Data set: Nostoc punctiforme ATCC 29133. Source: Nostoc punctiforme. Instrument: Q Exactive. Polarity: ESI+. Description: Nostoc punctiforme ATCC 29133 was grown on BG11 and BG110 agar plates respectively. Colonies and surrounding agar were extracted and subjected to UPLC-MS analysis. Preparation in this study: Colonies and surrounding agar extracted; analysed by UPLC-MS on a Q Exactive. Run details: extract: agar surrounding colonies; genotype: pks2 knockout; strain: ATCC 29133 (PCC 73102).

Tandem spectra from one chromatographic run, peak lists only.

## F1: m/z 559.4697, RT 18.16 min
95.086,57 / 109.101,75 / 123.117,54 / 129.054,90
149.132,43 / 151.147,47 / 163.148,69 / 177.163,100
205.194,89 / 541.459,51

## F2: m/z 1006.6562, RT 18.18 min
321.131,50 / 377.194,57 / 415.173,78 / 471.235,40
487.194,87 / 543.256,47 / 581.309,36 / 599.320,39
635.246,100 / 653.256,38

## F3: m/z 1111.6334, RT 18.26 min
107.967,1 / 362.896,1 / 773.515,2 / 833.410,13
834.414,5 / 857.408,5 / 858.416,2 / 959.563,1
1109.612,3 / 1111.633,100

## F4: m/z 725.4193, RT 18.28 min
111.042,10 / 142.060,20 / 157.047,5 / 159.062,6
417.223,100 / 418.226,25 / 434.226,19 / 435.237,6
491.259,10 / 725.419,62

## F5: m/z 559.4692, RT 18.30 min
95.086,66 / 109.101,67 / 123.117,61 / 129.054,81
137.132,42 / 151.147,41 / 163.147,74 / 177.163,100
205.194,95 / 541.460,45

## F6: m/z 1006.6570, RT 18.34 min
321.132,54 / 377.194,67 / 415.174,69 / 469.184,40
471.236,47 / 487.194,95 / 527.300,40 / 543.255,37
599.319,53 / 635.246,100

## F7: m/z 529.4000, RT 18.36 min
57.071,2 / 59.061,2 / 89.060,2 / 107.967,39
192.944,13 / 277.921,3 / 512.438,2 / 527.322,2
527.394,1 / 529.405,100

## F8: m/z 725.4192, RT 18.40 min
107.967,11 / 111.042,9 / 142.059,18 / 417.222,100
418.226,19 / 434.225,16 / 491.258,10 / 685.430,17
723.485,21 / 725.414,62

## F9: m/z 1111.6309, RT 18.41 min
107.967,2 / 773.519,2 / 831.394,3 / 832.393,2
833.409,12 / 834.412,5 / 857.409,6 / 858.410,2
1109.620,12 / 1111.632,100

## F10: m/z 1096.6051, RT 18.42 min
311.257,3 / 607.287,3 / 817.378,19 / 818.383,9
819.390,8 / 843.394,10 / 844.394,4 / 933.556,3
1011.616,4 / 1096.605,100

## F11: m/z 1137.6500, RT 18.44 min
277.921,2 / 362.899,3 / 629.271,14 / 630.274,4
857.412,8 / 858.412,2 / 859.425,12 / 860.433,6
1135.634,4 / 1137.650,100

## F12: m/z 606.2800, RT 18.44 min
459.217,7 / 460.219,2 / 519.231,5 / 547.268,100
548.271,13 / 575.263,6 / 606.281,32

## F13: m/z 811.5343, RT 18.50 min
89.060,2 / 107.967,2 / 133.086,1 / 195.002,29
337.272,2 / 473.356,4 / 599.459,2 / 617.550,2
809.504,3 / 811.534,100

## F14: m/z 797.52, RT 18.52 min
73.029,4 / 107.967,3 / 195.002,100 / 196.005,3
519.291,9 / 603.532,9 / 604.534,4 / 625.515,4
629.270,23 / 797.513,17

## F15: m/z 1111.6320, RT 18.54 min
607.287,2 / 629.269,2 / 831.395,6 / 832.398,4
833.409,13 / 834.412,4 / 857.410,7 / 858.409,3
1109.619,25 / 1111.632,100

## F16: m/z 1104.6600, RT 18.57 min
97.029,5 / 145.049,5 / 261.221,7 / 309.241,19
311.257,11 / 335.256,22 / 569.453,6 / 629.270,16
935.566,100 / 936.569,31

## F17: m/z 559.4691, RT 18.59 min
95.086,69 / 109.101,61 / 123.117,46 / 129.054,83
149.132,51 / 163.147,71 / 177.163,100 / 205.194,95
541.459,58 / 557.405,46

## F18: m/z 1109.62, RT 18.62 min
107.967,3 / 277.921,3 / 311.257,5 / 362.899,3
831.393,16 / 832.400,6 / 833.407,4 / 857.410,7
937.569,4 / 1109.618,100

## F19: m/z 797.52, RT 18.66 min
73.029,4 / 107.967,3 / 195.002,100 / 519.291,21
520.294,5 / 603.533,8 / 604.535,4 / 625.510,4
629.271,18 / 797.513,44

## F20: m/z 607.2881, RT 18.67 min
92.046,1 / 547.269,10 / 548.270,5 / 575.268,1
607.289,100

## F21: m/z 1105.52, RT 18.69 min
145.049,6 / 261.220,7 / 309.241,15 / 311.257,16
335.256,23 / 571.469,6 / 629.271,6 / 935.566,100
936.569,61 / 937.573,7

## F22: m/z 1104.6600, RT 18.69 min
145.049,5 / 261.220,4 / 309.241,15 / 311.257,5
335.256,13 / 569.453,4 / 629.272,4 / 657.343,5
935.566,100 / 936.570,31

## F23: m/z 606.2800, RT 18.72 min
92.047,3 / 459.217,7 / 519.235,7 / 546.262,2
547.268,100 / 548.270,17 / 574.256,3 / 575.264,11
579.291,3 / 606.280,43

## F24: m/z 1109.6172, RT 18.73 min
277.920,3 / 311.257,4 / 771.496,2 / 831.395,16
832.398,5 / 857.410,6 / 858.414,2 / 937.573,6
938.577,3 / 1109.619,100

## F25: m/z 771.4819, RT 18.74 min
107.967,7 / 176.991,3 / 195.002,100 / 277.920,3
577.516,10 / 578.519,4 / 599.473,5 / 600.459,4
685.505,3 / 771.482,92

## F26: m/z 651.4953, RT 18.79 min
107.967,15 / 115.086,9 / 226.950,10 / 243.940,12
327.195,100 / 328.199,16 / 397.272,79 / 398.276,18
399.177,7 / 651.502,45

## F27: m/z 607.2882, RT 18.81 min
546.258,1 / 547.269,11 / 548.270,4 / 575.261,1
605.274,1 / 607.288,100

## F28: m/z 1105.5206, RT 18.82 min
145.049,5 / 261.220,5 / 309.241,11 / 311.257,9
335.256,12 / 571.469,3 / 657.342,6 / 935.566,100
936.569,60 / 937.571,8

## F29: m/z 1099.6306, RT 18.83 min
817.371,4 / 818.383,2 / 819.393,17 / 820.397,8
843.396,2 / 845.414,4 / 846.419,2 / 935.557,4
1097.616,67 / 1099.630,100

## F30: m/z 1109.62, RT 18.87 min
311.256,3 / 362.898,2 / 831.395,13 / 832.399,6
833.415,2 / 857.410,7 / 858.414,3 / 937.571,8
938.572,4 / 1109.618,100

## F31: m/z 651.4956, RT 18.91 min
107.967,14 / 115.087,10 / 243.941,10 / 327.195,100
328.198,18 / 397.273,87 / 398.276,20 / 635.282,17
649.435,9 / 651.500,49

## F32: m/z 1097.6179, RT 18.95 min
311.258,2 / 817.379,7 / 818.383,3 / 819.395,9
820.398,3 / 843.394,4 / 844.396,2 / 935.566,2
1095.602,20 / 1097.617,100

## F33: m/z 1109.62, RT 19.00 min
311.256,2 / 771.496,2 / 831.395,16 / 832.398,6
833.406,2 / 857.408,6 / 858.414,2 / 937.571,11
938.574,5 / 1109.618,100

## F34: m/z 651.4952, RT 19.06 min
107.967,13 / 243.940,9 / 327.195,100 / 328.198,17
397.273,83 / 398.275,23 / 575.264,8 / 603.257,7
635.283,40 / 651.501,43

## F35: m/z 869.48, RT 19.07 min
107.967,16 / 192.944,10 / 277.921,17 / 311.258,8
362.897,10 / 533.252,18 / 592.265,17 / 593.274,26
657.342,14 / 869.480,100

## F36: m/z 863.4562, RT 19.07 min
198.973,22 / 269.173,27 / 311.256,73 / 347.094,26
363.088,32 / 505.388,100 / 547.233,19 / 729.364,22
779.476,51 / 863.455,26

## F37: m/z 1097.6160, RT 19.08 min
311.258,2 / 817.378,5 / 818.383,2 / 819.395,11
820.400,3 / 843.396,4 / 845.407,2 / 935.565,2
1095.603,12 / 1097.617,100

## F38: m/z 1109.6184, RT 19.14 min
311.256,3 / 831.393,15 / 832.396,5 / 833.409,2
857.409,6 / 935.570,2 / 936.578,2 / 937.573,13
938.575,6 / 1109.619,100

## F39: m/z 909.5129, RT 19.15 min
107.967,1 / 467.202,3 / 487.227,1 / 655.293,5
656.291,2 / 657.343,17 / 658.347,6 / 747.459,3
907.530,2 / 909.510,100

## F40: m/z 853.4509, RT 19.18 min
92.046,3 / 107.967,6 / 277.920,4 / 343.219,3
575.228,18 / 576.231,5 / 599.460,12 / 681.344,7
682.343,2 / 853.450,100

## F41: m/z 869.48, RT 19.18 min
107.967,15 / 192.944,8 / 277.921,16 / 311.257,8
362.899,9 / 533.253,15 / 592.264,15 / 593.274,29
657.342,14 / 869.479,100

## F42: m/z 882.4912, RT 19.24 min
217.104,4 / 229.143,9 / 335.255,7 / 489.356,6
519.290,20 / 520.288,5 / 605.217,6 / 797.513,100
798.517,56 / 799.520,4

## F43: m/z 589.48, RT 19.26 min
81.070,28 / 95.086,28 / 109.101,24 / 135.116,21
261.220,46 / 311.257,100 / 312.260,20 / 335.256,53
571.469,31 / 589.481,39

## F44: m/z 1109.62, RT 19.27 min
311.257,3 / 831.394,14 / 832.397,6 / 833.416,2
857.409,6 / 858.415,2 / 936.569,2 / 937.572,11
938.573,6 / 1109.619,100

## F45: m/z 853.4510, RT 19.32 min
92.046,5 / 107.967,7 / 277.921,5 / 343.219,6
467.202,7 / 575.228,14 / 576.222,3 / 599.461,10
681.343,7 / 853.448,100

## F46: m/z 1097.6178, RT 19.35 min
311.257,1 / 817.379,3 / 819.395,11 / 820.399,3
843.398,5 / 844.402,2 / 845.409,1 / 935.567,2
1095.602,4 / 1097.618,100

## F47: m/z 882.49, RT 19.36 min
217.104,3 / 229.143,6 / 335.257,5 / 489.353,4
519.291,21 / 520.293,5 / 605.226,4 / 797.513,100
798.517,53 / 799.524,4

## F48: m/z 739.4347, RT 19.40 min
397.099,8 / 417.223,100 / 418.226,23 / 429.124,11
430.128,3 / 467.201,2 / 737.487,3 / 739.433,38

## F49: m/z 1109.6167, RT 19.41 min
311.256,3 / 467.202,3 / 771.494,2 / 797.512,3
831.395,14 / 832.397,5 / 857.409,7 / 937.571,11
938.574,5 / 1109.618,100

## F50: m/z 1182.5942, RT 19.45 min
467.203,11 / 819.392,6 / 843.394,3 / 935.565,4
1095.593,3 / 1096.606,5 / 1097.618,100 / 1098.622,61
1099.633,13

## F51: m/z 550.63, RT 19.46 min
59.061,3 / 107.967,7 / 158.964,2 / 226.951,2
243.941,4 / 355.078,10 / 459.360,3 / 467.203,87
468.207,5 / 550.626,100

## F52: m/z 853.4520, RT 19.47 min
92.046,3 / 107.967,8 / 343.220,6 / 467.202,11
575.227,18 / 576.233,6 / 599.463,10 / 681.341,6
851.568,6 / 853.449,100

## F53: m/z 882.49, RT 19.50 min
217.105,4 / 229.141,5 / 335.259,4 / 467.202,6
519.291,22 / 520.294,4 / 605.224,3 / 797.513,100
798.517,53 / 799.528,3

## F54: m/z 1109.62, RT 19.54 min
311.256,3 / 467.205,5 / 771.497,2 / 797.518,3
831.394,15 / 832.396,5 / 857.406,6 / 937.569,8
938.571,4 / 1109.618,100

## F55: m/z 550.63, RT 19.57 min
59.061,3 / 89.060,4 / 107.967,6 / 133.085,2
243.941,6 / 311.090,2 / 355.078,10 / 467.203,100
468.206,6 / 550.626,86

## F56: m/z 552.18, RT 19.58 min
89.060,5 / 107.967,5 / 133.085,3 / 311.088,3
355.078,14 / 467.203,100 / 468.206,31 / 469.202,5
473.343,28 / 550.626,81

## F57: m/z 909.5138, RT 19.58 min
92.046,3 / 107.967,2 / 355.074,2 / 467.203,54
468.206,7 / 655.293,5 / 657.343,15 / 658.347,6
907.530,4 / 909.512,100

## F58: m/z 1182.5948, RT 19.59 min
467.203,9 / 819.391,5 / 935.570,2 / 1095.597,3
1096.607,3 / 1097.618,100 / 1098.622,66 / 1099.631,14

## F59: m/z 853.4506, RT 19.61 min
92.039,4 / 107.966,8 / 243.941,3 / 467.203,22
468.206,3 / 575.226,20 / 599.459,8 / 681.346,7
851.561,10 / 853.446,100

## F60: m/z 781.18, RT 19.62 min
198.973,10 / 355.070,4 / 357.067,6 / 358.069,4
429.126,3 / 467.203,7 / 591.530,7 / 592.536,6
779.463,2 / 781.184,100
